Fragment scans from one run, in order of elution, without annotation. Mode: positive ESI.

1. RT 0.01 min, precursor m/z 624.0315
622.0284:100 540.0044:12 477.9886:5 558.0143:5 475.9920:3 393.9708:3 455.9865:2 624.0308:2 331.9527:2

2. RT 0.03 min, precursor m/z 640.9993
602.0131:100 229.9156:59 538.5372:41 454.0507:41 276.9886:40 582.0117:40 307.8070:39 254.9198:38 301.1982:38 319.1955:38 391.9181:38 617.9624:38 416.3896:37 369.9160:36 378.9582:36 490.1079:36 455.9826:36 282.8823:35 309.9546:35 330.0890:35 540.0190:35 339.3335:34 327.9987:33 415.9549:33 331.2000:32 539.9809:32 562.0183:32 595.2150:32

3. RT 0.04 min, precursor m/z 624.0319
622.0282:100 540.0042:11 477.9886:5 558.0139:4 475.9918:3 393.9686:3 455.9861:3 624.0295:2 541.0079:2

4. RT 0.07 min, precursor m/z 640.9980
602.0184:100 603.0176:30 539.9943:28 349.8697:22 505.1439:22 430.8358:22 498.3634:22 337.2250:21 148.9704:21 484.4052:21 427.4757:21 479.0586:20 307.3846:20 295.2147:20 433.2931:19 327.8978:19 561.9832:19 452.9275:18 519.9976:17 500.8456:17 220.7859:16 485.0975:16 125.9847:16 455.9822:16 472.9796:16 291.0169:16 341.1983:16 414.9568:16

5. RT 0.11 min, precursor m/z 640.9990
602.0165:100 603.0220:14 637.9691:14 599.9584:13 572.9417:13 332.0009:13 417.8566:13 598.9547:13 359.8419:12 302.9657:12 314.9111:11 509.9639:11 582.0718:11 307.9885:11 491.6905:11 541.9955:10 330.9469:10 602.1150:10 347.9107:10 484.5104:10 504.5757:10 619.9875:10 327.0515:9 370.9195:9 465.3068:9 505.0769:9 539.9993:9 220.9220:9

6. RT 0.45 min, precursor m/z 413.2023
187.1072:100 199.1067:56 137.0437:38 188.1091:28 181.0994:26 182.0780:24 229.1522:21 129.1023:20 227.1037:20 102.0547:18 226.1195:18 147.1101:16 245.1207:16 155.0878:15 136.0713:15 181.9779:14 130.0487:14 194.0990:13 110.0712:13 219.1155:13 138.0515:12 185.0893:12 193.0976:11 214.9734:11 266.1076:11 163.0960:10 122.0287:10 205.0746:10

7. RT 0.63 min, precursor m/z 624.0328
622.0284:100 540.0035:11 477.9864:6 624.0297:4 558.0162:4 475.9933:3 455.9845:2 393.9689:2

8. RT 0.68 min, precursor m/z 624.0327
622.0281:100 540.0043:10 477.9883:5 558.0125:4 393.9691:3 475.9923:3 624.0351:3

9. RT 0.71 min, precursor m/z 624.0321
622.0281:100 540.0039:13 477.9878:4 558.0142:4 393.9703:3 455.9853:3 624.0318:3

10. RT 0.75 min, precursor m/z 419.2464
417.2417:100 175.1174:94 199.1794:64 271.1723:51 158.0919:33 136.0617:26 143.1159:25 227.1732:23 112.0879:23 215.1319:21 156.1098:20 129.1007:19 173.1283:19 254.1484:19 234.1401:18 176.1198:18 191.0903:17 359.1591:15 339.0807:14 288.1990:14 226.1281:14 214.1359:14 370.1938:14 326.1539:13 255.9601:13 243.1352:13 102.0391:13 201.1238:13

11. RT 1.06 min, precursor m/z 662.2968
402.1593:100 216.0947:70 331.1232:69 105.0651:27 487.2446:27 515.2390:27 261.1436:26 332.1252:23 385.1351:23 403.1605:21 470.2173:20 148.0595:19 199.0701:19 188.1022:19 181.0616:19 384.1541:18 187.0714:17 242.1102:16 602.0109:16 622.0103:16 244.0943:15 343.1208:15 369.1740:14 498.2147:14 497.2369:13 342.1646:13 447.2136:13 315.0918:12

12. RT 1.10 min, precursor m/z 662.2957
331.1236:100 402.1590:81 216.0973:59 300.1563:39 385.1316:32 515.2413:30 181.0579:23 188.1001:22 403.1594:20 244.0866:20 314.0974:20 296.0875:18 199.0744:17 367.1225:17 297.1111:16 187.0695:15 384.1525:15 105.0654:15 374.1689:15 497.2263:14 662.2928:14 159.0759:13 375.1698:13 315.1308:13 317.1793:12 242.1129:12 261.1466:12 469.2341:11

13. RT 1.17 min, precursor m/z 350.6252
120.0794:100 285.0882:27 243.0781:20 271.0980:19 169.0293:19 132.0789:18 143.0773:18 127.0254:17 162.8840:17 115.9612:17 328.1178:17 152.0543:16 215.1184:16 295.0914:16 209.0274:16 220.0758:16 304.0631:16 213.0410:15 226.1351:15 269.1178:15 272.1673:15 255.9537:15 147.0558:15 196.1143:15 234.0654:15 348.2153:15 286.8561:14 175.0776:14

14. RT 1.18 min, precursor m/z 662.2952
331.1232:100 216.0982:73 402.1600:63 332.1271:38 261.1393:38 343.1269:32 662.2960:31 314.0976:27 374.1697:24 384.1491:24 487.2422:23 298.1007:23 244.0875:22 497.2288:22 385.1277:21 515.2468:18 105.0672:17 187.0697:16 403.1615:16 173.1273:15 622.0115:15 188.1068:14 164.0290:14 644.2806:14 300.1525:13 498.2221:13 272.1632:13 447.2008:13

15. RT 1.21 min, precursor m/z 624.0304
622.0278:100 540.0049:12 477.9860:5 558.0130:4 393.9694:3 455.9860:3 475.9924:3 624.0295:2

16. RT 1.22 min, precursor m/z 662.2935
331.1224:100 515.2340:52 216.0989:43 402.1609:37 261.1400:30 314.0988:26 385.1359:26 300.1515:22 374.1634:21 187.0769:20 272.1578:18 188.0959:18 404.1631:18 498.2351:17 403.1548:17 404.2075:17 332.1229:15 217.0978:15 148.0593:14 287.1336:14 471.5611:14 660.3621:14 313.1168:13 487.2472:13 493.5325:13 659.9808:13 429.2057:12 231.1213:12

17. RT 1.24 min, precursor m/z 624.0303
622.0276:100 540.0049:11 477.9875:4 558.0140:4 475.9920:3 393.9693:3 413.9755:2 624.0322:2

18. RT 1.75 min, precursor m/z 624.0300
622.0284:100 540.0049:15 477.9863:5 558.0134:5 393.9693:4 455.9866:3 624.0327:3 475.9912:2 413.9746:2

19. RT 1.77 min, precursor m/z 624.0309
622.0277:100 540.0043:11 477.9872:5 558.0137:3 475.9913:3 393.9701:3 624.0292:2 455.9856:2

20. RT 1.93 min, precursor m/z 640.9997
602.0213:100 393.9655:82 562.0142:78 190.0910:65 603.0488:65 617.9697:65 440.0055:63 583.0087:61 227.1208:59 453.0463:59 570.1205:58 545.0461:57 640.9904:57 417.5110:56 259.0995:55 437.1879:55 501.7014:55 333.0862:54 468.9416:54 483.5823:54 145.0566:53 228.9179:53 341.1140:53 288.9802:52 448.0742:52 155.0729:51 316.1237:51 349.0068:51

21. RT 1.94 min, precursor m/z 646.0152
644.0074:100 344.1792:30 227.0990:10 508.7603:9 428.2377:9 565.6624:9 317.1366:8 254.1610:8 448.5251:8 390.1786:8 426.1479:8 516.1942:8 249.1318:8 644.0828:8 118.0818:7 410.1427:7 419.5142:7 199.1067:7 244.1373:7 350.0895:7 227.0668:7 247.1206:7 433.9899:7 185.1597:7 522.7259:7 145.0949:7 260.2669:7 473.2282:7

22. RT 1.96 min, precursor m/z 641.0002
602.0161:100 622.0268:51 539.9869:44 429.9029:42 604.9852:41 500.4183:36 626.9745:36 359.1703:36 492.7326:36 307.0916:35 263.1064:34 328.1286:34 256.1129:34 320.1313:34 268.1372:33 286.1722:33 455.5150:32 522.7668:32 528.6578:32 98.0969:31 377.1588:31 582.0153:31 247.9865:31 294.0875:31 525.9888:31 293.1122:30 445.1720:29 596.2643:29

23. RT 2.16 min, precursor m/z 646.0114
644.0081:100 344.1774:20 157.0582:12 227.0989:12 199.1046:12 644.3291:11 158.1012:10 494.2843:10 433.0280:10 299.1605:10 258.1232:9 475.2200:9 185.1027:9 245.1092:9 529.9213:9 539.5721:9 147.0745:8 213.0811:8 317.1648:8 579.1512:8 617.6111:8 101.0739:8 288.0808:8 643.7543:8 459.1410:8 523.5085:8 586.3096:8 397.2272:8

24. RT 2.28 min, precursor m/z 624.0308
622.0282:100 540.0043:11 558.0142:5 477.9870:5 624.0300:3 475.9924:3 393.9680:3 413.9753:2 455.9857:2

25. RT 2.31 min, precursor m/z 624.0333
622.0282:100 540.0051:12 477.9894:7 558.0140:4 475.9924:3 393.9698:3 624.0295:3 455.9853:3 413.9752:3 415.9702:2 541.0069:2

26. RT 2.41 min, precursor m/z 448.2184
110.0694:100 212.1021:29 217.0786:28 173.1291:25 205.1002:24 259.1156:22 129.1032:22 142.0972:21 167.0771:19 246.1159:19 285.1900:19 257.0470:18 253.1062:18 350.1693:18 244.0876:18 187.1450:18 215.1389:18 177.0609:17 232.1330:17 336.6589:17 155.1250:17 199.0806:17 268.0981:16 301.1396:16 159.0748:16 177.1112:16 216.0976:16 379.9857:16

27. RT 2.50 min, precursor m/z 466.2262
466.2282:100 395.1892:60 396.1867:32 110.0698:25 250.1149:24 199.0700:24 280.1342:21 296.1240:21 377.1939:19 286.7617:18 95.9796:18 143.1120:18 234.9646:18 390.0843:18 440.0180:18 193.1015:17 206.0618:17 215.1045:17 260.0968:17 378.1684:17 217.0801:17 318.9325:16 449.1981:16 117.0654:16 424.1945:16 139.0556:16 204.1143:16 312.1836:16

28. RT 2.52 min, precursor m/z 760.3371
213.0867:100 129.1043:88 760.3316:57 214.0873:38 326.1707:38 454.2247:37 249.1085:36 377.2050:32 196.0565:31 242.1495:30 185.0925:26 230.1511:25 331.1266:25 171.0773:23 245.0775:23 751.3425:23 643.9874:23 186.0923:22 343.1946:22 529.7841:22 183.1545:22 282.1018:21 736.3380:21 564.0542:21 384.1935:21 753.3367:21 358.1323:20 672.2510:20

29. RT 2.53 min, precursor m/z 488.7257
120.0800:100 177.1005:36 343.2077:31 458.2267:25 276.1342:22 359.1218:22 141.1030:21 255.1436:21 121.0845:17 272.1698:16 175.1199:15 101.0679:12 344.2044:12 129.1018:11 205.0953:11 191.1217:10 240.1320:10 152.0582:10 212.1353:10 115.0898:9 136.0711:9 129.0660:9 245.0757:9 459.2371:9 231.0617:8 288.0840:8 187.1108:8 328.1250:8

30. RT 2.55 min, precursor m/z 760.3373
760.3392:100 129.1023:66 213.0857:62 185.0914:35 230.1487:35 359.1916:35 327.1734:32 377.2004:31 454.2198:30 478.2499:30 214.0898:28 326.1680:27 183.1504:26 751.8297:26 244.0911:25 243.1055:24 669.3112:24 298.1750:22 743.3060:22 217.0796:21 308.1584:20 568.2999:19 249.1109:19 259.0848:19 589.1878:19 216.0987:19 226.0902:19 687.3259:19

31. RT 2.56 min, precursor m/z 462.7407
110.0713:100 129.1027:58 147.0765:44 136.0730:35 209.1360:29 130.0470:29 199.1107:28 169.0936:25 166.0645:24 183.1508:23 214.1096:23 296.1099:23 128.1066:21 271.1536:21 247.1098:21 336.1624:20 167.0814:20 267.1034:20 310.1492:20 157.0954:20 370.2200:19 167.0248:18 127.0890:18 239.1166:18 394.1652:18 444.7378:17 227.1031:17 346.1905:17

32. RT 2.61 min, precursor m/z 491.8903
120.0799:100 255.1432:33 343.2091:33 175.1168:28 458.2359:21 110.0717:18 129.1015:18 155.0792:17 272.1660:16 121.0811:16 173.0916:16 276.1306:15 129.0649:15 177.1020:15 312.1285:15 173.0559:15 459.2278:14 288.0823:14 344.2124:13 256.1465:12 244.0923:12 269.1053:12 205.0939:12 472.2378:11 181.0574:11 203.0617:10 430.1655:10 159.0791:10

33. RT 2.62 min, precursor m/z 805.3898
242.1497:100 805.3876:60 346.1252:39 231.0916:31 217.0841:31 329.1782:30 688.3176:26 219.1341:26 447.1702:24 189.0855:23 587.2612:22 458.2147:22 429.1571:21 474.1895:21 310.0888:19 330.1642:19 788.3535:19 345.1301:18 440.2100:18 477.2099:18 601.0610:17 348.1755:17 208.0932:16 566.2493:16 528.2376:16 215.1593:15 569.2516:15 670.2969:15

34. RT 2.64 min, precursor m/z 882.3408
476.1972:100 882.3418:91 477.2017:33 227.1025:27 407.1558:22 633.2545:21 199.1051:19 634.2551:18 371.1557:17 207.1116:16 110.0702:15 591.2225:14 690.2698:13 777.3121:12 504.2072:12 235.1041:12 303.1253:11 116.0776:11 285.1211:11 649.2459:10 691.2750:10 458.1794:10 864.3209:10 486.1834:10 557.2107:10 320.1172:9 648.2438:9 720.7960:9

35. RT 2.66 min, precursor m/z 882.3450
476.1969:100 882.3449:93 227.1016:40 477.2027:34 633.2432:28 777.2947:27 207.1105:25 407.1559:18 284.1260:17 864.3568:17 458.1791:17 371.1571:15 478.2189:12 846.3078:12 196.0698:10 235.1087:10 634.2481:10 110.0694:10 741.2841:9 778.2887:9 543.2123:9 648.2300:9 544.2003:9 592.2224:9 372.1533:9 440.1757:8 486.1883:8 228.1005:8

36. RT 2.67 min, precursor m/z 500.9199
159.1124:100 136.0760:53 110.0733:45 251.1028:44 155.0792:43 268.1371:42 216.0595:34 186.1230:34 130.1011:32 252.1052:27 129.1014:27 115.0895:27 191.0775:27 203.0665:24 187.1519:23 143.1184:22 157.0919:22 175.1146:22 102.0567:22 233.0892:22 244.1355:22 226.1082:22 127.0868:22 285.1654:22 202.1213:21 255.1439:21 317.2147:21 241.0809:20

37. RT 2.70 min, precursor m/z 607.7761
156.0755:100 235.1207:84 110.0701:82 605.7899:38 327.1640:36 244.1264:32 120.0825:28 539.2316:27 136.0746:25 458.1952:25 166.0607:25 560.2751:24 542.2995:24 157.0806:24 607.7778:24 236.1265:23 499.7688:23 229.1529:23 168.1120:22 556.2385:22 404.1873:22 539.7486:21 230.1186:21 502.2589:19 229.1232:19 590.2698:19 261.0574:18 508.9626:18

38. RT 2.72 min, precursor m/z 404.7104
156.0777:100 120.0795:93 110.0704:79 235.1165:66 183.1143:27 274.1294:26 129.1022:26 286.1579:25 355.1536:25 159.1123:24 196.1115:24 189.0799:24 391.1806:23 152.0799:23 102.0573:22 297.1673:21 236.1027:21 138.0647:20 243.1418:20 162.1027:20 157.0934:19 121.0830:19 136.0776:19 143.1120:19 147.1084:19 141.0671:19 186.0925:19 132.1021:18

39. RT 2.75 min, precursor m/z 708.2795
302.1332:100 213.0889:24 227.1015:22 705.9821:21 303.1341:20 185.0950:18 270.1086:18 606.6426:16 201.1183:16 187.0682:16 456.2421:15 173.0847:14 312.1291:14 543.2496:14 317.1404:13 417.1373:13 398.1803:13 407.1520:12 329.1860:12 221.0984:12 226.1172:12 606.2053:11 703.8735:11 535.6044:11 458.8815:11 708.2841:11 240.1302:10 609.9498:10

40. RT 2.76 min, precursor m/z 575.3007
185.1639:100 234.1432:62 213.1581:51 217.0833:39 290.0968:32 187.1098:29 190.0945:26 506.1672:23 507.1699:22 167.0790:22 189.0880:20 216.1303:19 298.1376:19 302.1322:19 470.1516:19 419.1406:17 274.1477:16 120.0799:16 169.0961:16 171.0769:16 199.0673:15 304.1114:15 432.2765:15 212.0994:15 235.1153:14 389.1535:14 272.1198:14 443.2011:14

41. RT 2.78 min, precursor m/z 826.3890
401.1649:100 330.1277:77 426.2322:56 240.1337:42 640.2894:40 187.1064:30 569.2560:26 241.0791:25 259.0901:23 402.1634:21 169.0957:17 258.1456:14 440.2117:11 427.2364:11 302.1343:11 641.2900:10 331.1328:10 188.1074:9 498.2179:9 241.1382:8 428.2477:8 570.2612:7 571.2640:7 311.1738:6 553.6479:6 284.1896:6 129.1269:6 617.7753:6

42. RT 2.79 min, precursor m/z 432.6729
268.1108:100 388.1443:47 136.0749:44 120.0804:41 129.1012:35 397.1557:33 432.6740:32 423.6670:28 110.0686:23 290.1082:22 324.1205:20 425.1719:19 175.1191:17 339.1280:17 207.1127:17 311.6882:16 324.0713:16 397.6558:16 171.1096:15 102.0524:15 155.0845:15 304.1124:15 272.0954:15 184.0770:14 168.0656:14 169.1319:14 305.1479:14 112.0374:14

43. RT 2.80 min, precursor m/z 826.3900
401.1643:100 330.1293:88 426.2323:58 240.1326:56 187.1071:51 259.0917:37 331.1292:36 169.0955:31 569.2542:24 402.1679:23 498.2222:22 258.1439:20 640.2889:20 427.2347:18 383.1524:18 241.0800:17 311.1664:16 241.1390:15 641.2906:13 259.1460:10 212.1375:10 403.1767:9 110.0685:8 312.1137:8 570.2563:8 219.0845:7 755.2776:7 155.0780:7

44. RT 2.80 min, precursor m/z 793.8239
193.0818:100 175.0715:83 199.1795:81 187.0704:79 316.1110:60 227.1719:42 576.2006:35 361.1358:29 244.0946:27 314.2013:27 385.1202:27 217.0797:26 270.1003:26 218.0923:25 343.1250:25 403.1585:24 723.2598:24 157.0590:23 605.2585:23 713.3023:23 322.1286:22 194.0823:22 362.1489:22 328.1072:21 443.1908:21 471.1382:21 639.2164:20 298.0944:20

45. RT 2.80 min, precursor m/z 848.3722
848.3709:100 590.2906:9 678.2596:6 777.3490:4 129.1005:4 416.2110:4 591.2916:4 240.1394:3 684.2124:3 263.1287:3 809.3368:3 641.9990:3 345.2582:3 432.6807:3 564.2437:3 166.0489:3 199.1108:3 403.1638:3 373.1195:3 774.0544:3 790.8781:3 331.1243:3 475.2769:3 169.1329:3 621.1334:3 622.1060:3 823.7645:3 546.6457:3

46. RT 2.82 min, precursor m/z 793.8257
193.0813:100 199.1793:57 187.0688:47 175.0708:42 104.0533:36 227.1711:34 447.1606:33 274.1023:32 322.1221:31 199.0671:31 159.0753:30 316.1118:27 419.1588:25 426.2056:23 298.1074:23 261.0879:22 540.7243:22 256.0900:21 762.8387:21 314.2056:20 590.2036:20 102.0560:20 315.2127:20 671.7547:20 130.0501:20 509.1927:20 633.2433:20 368.1118:19

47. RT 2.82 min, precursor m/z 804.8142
199.1796:100 227.1742:36 200.1791:14 804.8093:13 802.3340:11 438.1124:11 228.1730:11 175.0696:9 688.3120:9 201.1264:9 102.0527:9 348.0683:9 296.1960:9 708.7889:8 375.1596:8 689.8617:8 692.2486:8 159.0736:8 385.1241:8 424.1455:7 470.2660:7 425.2465:7 512.2860:7 530.1600:7 622.0339:7 695.2948:7 757.8613:7 288.1554:7

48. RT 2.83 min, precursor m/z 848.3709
848.3723:100 432.6766:10 195.0734:8 590.2864:6 649.2808:6 328.1183:6 348.0836:6 777.3302:6 828.3231:6 659.1948:6 393.1841:6 591.2924:5 259.0928:5 347.1986:5 526.2493:5 647.2944:5 670.8214:5 735.9424:5 258.1235:5 445.2437:5 789.8708:5 486.2229:5 513.2234:5 360.1523:5 616.2473:5 714.1538:5 519.2538:5 743.8298:5

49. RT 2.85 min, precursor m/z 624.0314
622.0287:100 540.0049:12 477.9866:4 558.0134:4 393.9696:3 475.9924:3 455.9869:2 415.9723:2

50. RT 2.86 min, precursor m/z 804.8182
199.1803:100 193.0788:23 208.1125:23 227.1740:22 466.1360:22 622.0140:21 147.0767:20 802.3290:20 733.3154:19 708.7645:18 173.1290:18 401.2598:17 567.7804:16 569.2596:16 213.0858:16 657.3305:16 213.1643:15 602.3107:15 110.0736:15 130.0988:15 272.1192:15 590.5922:15 140.0690:15 401.1208:15 415.2451:15 504.5004:15 340.1700:14 464.1272:14

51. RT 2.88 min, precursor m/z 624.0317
622.0280:100 540.0049:11 558.0150:4 477.9886:3 393.9703:3 475.9922:3 624.0301:2 455.9876:2

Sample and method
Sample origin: Mus musculus
MS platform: maXis
Preparation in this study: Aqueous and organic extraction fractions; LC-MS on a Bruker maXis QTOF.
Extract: aqueous
Data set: Mouse dataset
MassIVE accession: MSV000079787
